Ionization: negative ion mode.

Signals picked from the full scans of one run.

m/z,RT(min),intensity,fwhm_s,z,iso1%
171.874,7.52,5.1e0,3,-,-
218.868,7.53,1.5e1,4,-,-
476.106,7.53,1.1e1,4,-,-
209.081,7.54,2.0e1,8,-,-
114.939,7.54,1.4e1,3,-,-
577.077,7.54,7.1e0,5,-,-
183.016,7.55,1.1e1,4,-,-
103.921,7.56,1.8e1,3,-,-
190.925,7.57,1.4e1,5,-,-
235.926,7.57,8.1e0,6,-,-
217.865,7.59,1.2e1,4,-,-
118.997,7.59,6.1e0,6,-,-
171.866,7.59,4.1e0,4,-,-
689.311,7.59,6.9e0,7,-,-
100.936,7.61,2.9e1,5,-,-
162.982,7.61,1.7e1,4,-,-
335.792,7.61,4.1e0,5,-,-
112.983,7.62,6.7e0,6,-,-
677.130,7.62,5.1e0,6,-,-
127.936,7.63,1.3e1,5,-,-
114.934,7.63,1.1e1,4,-,-
112.989,7.63,7.1e0,5,-,-
143.106,7.63,5.1e0,7,-,-
174.878,7.64,1.1e1,4,-,-
218.874,7.64,8.1e0,2,-,-
262.849,7.64,1.1e1,4,-,-
135.903,7.64,9.1e0,6,-,-
118.934,7.64,9.1e0,8,-,-
134.895,7.64,6.1e0,6,-,-
190.927,7.65,1.3e1,3,-,-
159.889,7.65,5.1e0,4,-,-
232.052,7.65,3.0e0,9,-,-
144.925,7.67,2.1e1,8,-,-
577.331,7.67,4.1e0,4,-,-
209.085,7.68,1.6e1,6,-,-
146.940,7.68,1.6e1,4,-,-
100.934,7.70,3.0e1,5,-,-
125.932,7.70,1.8e1,8,-,-
134.990,7.70,1.5e1,11,-,-
112.983,7.70,9.1e0,3,-,-
136.890,7.70,5.1e0,5,-,-
128.931,7.70,4.1e0,7,-,-
145.929,7.71,2.1e1,10,-,-
217.867,7.71,1.4e1,4,-,-
110.947,7.71,6.1e0,5,-,-
178.984,7.72,1.3e1,4,-,-
134.894,7.72,1.2e1,3,-,-
125.875,7.72,1.1e1,5,-,-
118.930,7.72,8.4e0,5,-,-
117.930,7.73,2.5e1,26,-,-
134.986,7.74,1.6e1,8,-,-
162.987,7.75,1.6e1,5,-,-
218.868,7.75,1.2e1,8,-,-
173.869,7.76,2.0e1,4,-,-
103.921,7.76,1.8e1,12,-,-
127.929,7.76,6.0e0,6,-,-
183.016,7.78,1.5e1,5,-,-
603.334,7.79,8.1e0,3,-,-
104.930,7.80,5.1e0,7,-,-
125.870,7.81,1.0e1,7,-,-
134.899,7.82,1.1e1,4,-,-
352.855,7.83,8.1e0,7,-,-
100.933,7.84,3.1e1,31,-,-
126.944,7.85,8.1e0,4,-,-
112.988,7.87,7.1e0,8,-,-
206.972,7.89,3.5e1,6,-,-
171.926,7.89,1.2e1,7,-,-
218.871,7.89,1.0e1,5,-,-
113.926,7.89,3.0e0,4,-,-
173.872,7.90,2.2e1,6,-,-
187.977,7.90,5.1e0,3,-,-
187.854,7.91,1.6e1,4,-,-
118.931,7.91,1.1e1,5,-,-
110.947,7.92,6.1e0,3,-,-
134.987,7.92,1.4e1,7,-,-
199.857,7.92,8.1e0,4,-,-
101.939,7.93,1.1e1,5,-,-
143.983,7.93,6.1e0,5,-,-
122.896,7.95,4.1e0,3,-,-
102.949,7.96,3.6e1,46,-,-
115.922,7.97,5.2e1,63,-,-
146.940,7.97,2.7e1,19,-,-
134.899,7.97,1.0e1,6,-,-
117.929,7.98,2.4e1,6,-,-
183.018,7.98,1.5e1,6,-,-
136.899,7.98,6.1e0,4,-,-
145.933,7.99,1.5e1,5,-,-
125.872,7.99,9.7e0,5,-,-
128.934,7.99,4.1e0,5,-,-
562.100,8.00,4.4e1,7,-,-
113.929,8.00,4.1e0,4,-,-
563.093,8.01,3.8e1,4,-,-
190.929,8.01,9.9e0,5,-,-
215.867,8.01,4.1e0,4,-,-
217.862,8.02,1.0e1,6,-,-
163.903,8.03,6.1e0,4,-,-
492.086,8.03,6.1e0,5,-,-
134.984,8.03,1.7e1,4,-,-
101.936,8.03,8.3e0,6,-,-
103.920,8.04,2.3e1,4,-,-
